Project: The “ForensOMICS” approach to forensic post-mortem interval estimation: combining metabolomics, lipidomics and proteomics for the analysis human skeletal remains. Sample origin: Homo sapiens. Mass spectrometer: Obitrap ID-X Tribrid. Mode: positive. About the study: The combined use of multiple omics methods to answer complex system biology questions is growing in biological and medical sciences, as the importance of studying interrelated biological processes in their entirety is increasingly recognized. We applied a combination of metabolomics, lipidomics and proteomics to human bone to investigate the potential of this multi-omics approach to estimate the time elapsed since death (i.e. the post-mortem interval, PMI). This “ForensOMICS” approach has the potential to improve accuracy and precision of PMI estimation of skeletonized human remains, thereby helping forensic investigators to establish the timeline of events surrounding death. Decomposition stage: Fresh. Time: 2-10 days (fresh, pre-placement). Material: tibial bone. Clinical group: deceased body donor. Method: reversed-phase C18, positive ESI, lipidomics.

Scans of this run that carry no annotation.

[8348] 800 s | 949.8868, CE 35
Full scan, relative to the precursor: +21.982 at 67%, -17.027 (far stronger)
98.056	18
103.077	19
126.054	23
132.107	25
133.086	100
169.916	32
240.136	36
266.145	31
333.971	36
341.842	29
488.695	34
504.361	37
837.096	42

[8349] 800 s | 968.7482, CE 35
102.939	6
119.011	8
133.086	14
133.110	8
285.157	10
302.280	10
647.977	14
801.733	11
883.778	26
910.792	100

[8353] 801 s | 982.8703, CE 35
106.976	21
108.000	24
121.010	23
121.024	29
200.086	37
207.082	32
221.086	39
234.996	40
325.290	33
404.222	37
418.793	43
601.519	81
683.598	100
685.614	89
826.290	44

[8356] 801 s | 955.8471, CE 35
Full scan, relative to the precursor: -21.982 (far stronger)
165.207	96
210.921	100
218.823	79
261.087	95
278.895	97
294.750	100
331.164	90
349.845	95
424.499	99

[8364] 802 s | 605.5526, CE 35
81.070	8
83.085	8
85.101	5
90.034	4
95.086	12
121.101	6
207.185	3
216.761	4
339.362	3
381.250	4
539.599	4
605.551	100

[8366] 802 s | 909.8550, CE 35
95.085	17
101.086	30
101.090	47
603.535	33
605.551	83
606.551	14
607.552	20
608.558	21
609.565	18
625.517	70
627.533	100

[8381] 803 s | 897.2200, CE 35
93.938	55
96.922	41
106.881	45
108.952	48
155.033	77
206.086	76
208.938	87
222.210	86
241.908	85
245.854	80
337.307	83
502.469	84
724.303	100

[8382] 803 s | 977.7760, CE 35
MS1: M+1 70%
101.086	2
101.090	3
116.107	2
290.074	2
302.119	3
322.111	3
350.354	3
479.132	3
683.295	3
726.401	3
826.588	3
909.788	100
975.283	3

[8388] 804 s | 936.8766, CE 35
95.085	43
96.906	26
104.089	41
104.092	65
109.101	53
131.085	35
195.063	46
200.876	40
201.770	43
293.335	46
299.234	48
345.383	52
643.676	45
653.549	100
654.550	68

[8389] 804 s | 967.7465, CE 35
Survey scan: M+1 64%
101.090	3
103.055	3
108.859	3
117.091	4
121.958	4
131.021	4
133.086	12
155.866	4
218.846	4
223.052	4
285.752	5
909.788	100

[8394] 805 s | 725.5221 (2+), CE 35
126.789	5
130.464	5
133.086	43
134.882	4
142.682	4
150.242	5
161.265	6
162.824	5
168.434	5
173.462	100
177.112	17
208.783	6
221.139	8
236.512	5
279.254	6
286.706	5
332.915	6
347.205	6
378.871	7
414.785	6
446.578	6
522.976	9
911.802	8
1189.617	7

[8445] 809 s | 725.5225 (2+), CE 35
133.086	100
134.089	31
147.331	17
147.341	22
147.351	30
147.361	60
147.371	21
147.389	13
161.937	16
173.457	79
177.113	44
185.178	16
187.153	17
199.627	22
212.422	18
221.139	24
232.230	19
240.829	14
269.626	24
341.342	30
424.118	20
477.714	16
500.203	16
543.847	18
727.029	21
869.002	20
1199.228	18
1344.954	19

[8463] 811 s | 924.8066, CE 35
95.049	5
113.080	5
132.996	7
133.086	11
139.897	6
149.023	6
176.887	6
190.901	8
209.228	7
214.854	10
230.106	8
259.869	9
273.062	8
924.807	100

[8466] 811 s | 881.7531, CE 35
95.085	5
109.984	4
113.117	4
114.110	4
114.983	4
147.898	6
161.925	5
161.972	4
165.824	5
180.829	5
191.896	5
372.804	7
373.120	7
561.600	6
579.528	7
581.540	9
582.542	6
608.564	10
881.756	100

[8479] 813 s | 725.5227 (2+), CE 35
133.086	100
134.089	8
147.350	12
147.361	29
147.369	13
147.379	13
155.099	8
173.460	64
177.112	57
199.125	16
221.138	28
229.652	8
243.151	11
251.665	8
276.677	9
303.253	12
308.589	8
309.813	10
341.342	14
353.220	11
385.369	21
607.997	10
717.007	13
717.511	12
725.529	16
1048.645	16
1168.839	11
1358.237	9

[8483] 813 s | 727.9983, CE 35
89.060	83
99.909	46
100.952	40
133.087	100
133.122	42
144.988	51
145.054	41
232.893	48
314.664	49
417.387	48
528.007	47
645.001	46

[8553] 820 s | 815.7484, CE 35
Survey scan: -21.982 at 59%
89.060	3
98.974	3
148.180	3
166.005	5
184.073	6
197.791	4
391.789	5
404.906	5
732.935	5
763.796	5
810.059	5
815.746	100

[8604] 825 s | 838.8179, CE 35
89.926	19
110.995	28
114.065	22
132.904	25
142.140	30
146.084	33
163.104	36
170.193	36
194.191	37
275.081	32
314.077	31
339.198	35
420.834	39
503.931	38
537.523	40
538.527	50
551.500	43
564.544	100
565.553	71
572.427	56
579.527	57

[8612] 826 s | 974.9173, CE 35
97.029	51
99.971	52
107.123	57
134.987	59
251.009	87
256.796	89
283.951	83
337.408	87
769.523	100

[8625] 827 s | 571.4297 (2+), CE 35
130.173	12
133.086	100
134.089	27
147.335	13
147.345	19
147.355	44
147.364	28
147.375	19
147.385	12
147.394	15
162.188	11
173.458	94
174.807	13
177.112	35
178.115	17
188.174	12
268.479	14
269.200	12
280.150	13
302.268	14
303.738	12
313.168	13
373.235	19
420.275	15
555.441	31
573.363	62
714.087	15
733.532	16

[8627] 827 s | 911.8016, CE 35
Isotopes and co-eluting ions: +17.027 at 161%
95.019	4
128.872	5
129.980	6
203.039	7
368.822	6
401.473	7
434.402	7
459.671	7
631.523	8
847.570	7
889.731	7
904.588	7
911.804	100

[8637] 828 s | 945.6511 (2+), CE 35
156.682	19
161.289	20
173.456	55
173.465	100
176.203	19
200.024	19
221.138	23
241.417	19
250.539	21
253.617	23
368.803	21
465.412	24
764.441	25

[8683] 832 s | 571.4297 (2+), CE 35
133.086	95
134.089	14
147.338	19
147.348	14
147.358	50
147.368	28
147.377	14
153.381	11
172.749	11
173.460	100
176.086	13
177.112	39
178.116	13
187.788	12
328.391	13
331.675	18
341.943	13
345.061	13
349.152	14
356.191	16
371.228	44
372.232	22
373.233	29
510.046	15
555.436	37
573.365	66
617.755	15
710.826	15

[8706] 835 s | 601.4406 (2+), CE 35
117.091	6
117.866	5
132.415	6
133.086	34
134.089	9
141.547	5
148.686	6
162.094	6
171.777	6
173.457	100
173.467	26
177.112	15
181.929	6
196.250	7
203.792	7
208.586	8
225.764	7
248.281	7
286.766	7
292.893	8
322.436	7
372.235	9
375.532	8
376.526	8
530.906	8
666.684	8
672.688	9
763.389	8

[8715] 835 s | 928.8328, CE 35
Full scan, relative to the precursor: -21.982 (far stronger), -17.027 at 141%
98.870	45
108.009	47
121.085	58
130.079	67
139.834	62
228.031	66
281.212	79
312.761	76
326.372	75
334.084	82
446.390	77
836.067	100
843.897	80

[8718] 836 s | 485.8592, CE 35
74.060	28
89.060	100
133.086	57
148.816	27
182.826	29
335.292	33
410.712	29
438.286	28

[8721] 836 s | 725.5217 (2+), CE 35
128.379	5
133.086	39
150.206	4
173.461	100
175.096	5
177.112	10
182.204	5
203.449	5
353.433	6
376.844	6
524.907	6
528.063	6
559.177	6
656.288	6
686.749	6
690.065	6
727.029	6
731.321	7
748.836	6
935.717	7
1177.589	6

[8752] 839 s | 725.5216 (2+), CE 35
129.217	6
130.067	7
133.086	66
139.884	9
145.010	6
157.498	10
161.790	9
171.893	9
173.455	34
173.464	100
177.112	27
189.508	11
200.178	9
219.646	9
221.138	13
275.915	10
278.227	11
336.157	11
358.835	10
508.740	11
727.027	12
787.951	12
810.729	10
974.791	12
1263.022	13

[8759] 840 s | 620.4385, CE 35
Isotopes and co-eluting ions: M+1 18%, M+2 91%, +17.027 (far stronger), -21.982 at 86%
89.060	78
106.983	20
121.094	26
133.086	61
164.214	24
177.112	28
183.015	22
200.961	22
221.139	27
227.201	27
229.944	20
233.191	40
239.149	25
277.217	44
457.952	21
491.285	32
555.067	24
602.262	22
603.410	75
620.441	100

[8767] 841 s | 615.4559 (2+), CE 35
119.084	9
133.086	19
144.240	10
145.544	10
147.341	19
147.350	23
147.360	44
147.370	20
147.379	13
154.210	12
160.671	12
164.849	11
164.884	12
173.460	100
224.051	12
245.873	12
276.295	12
289.985	14
411.011	14
411.083	16
450.371	16
458.956	17
512.263	17
600.466	16
617.407	33
617.461	22
617.581	64
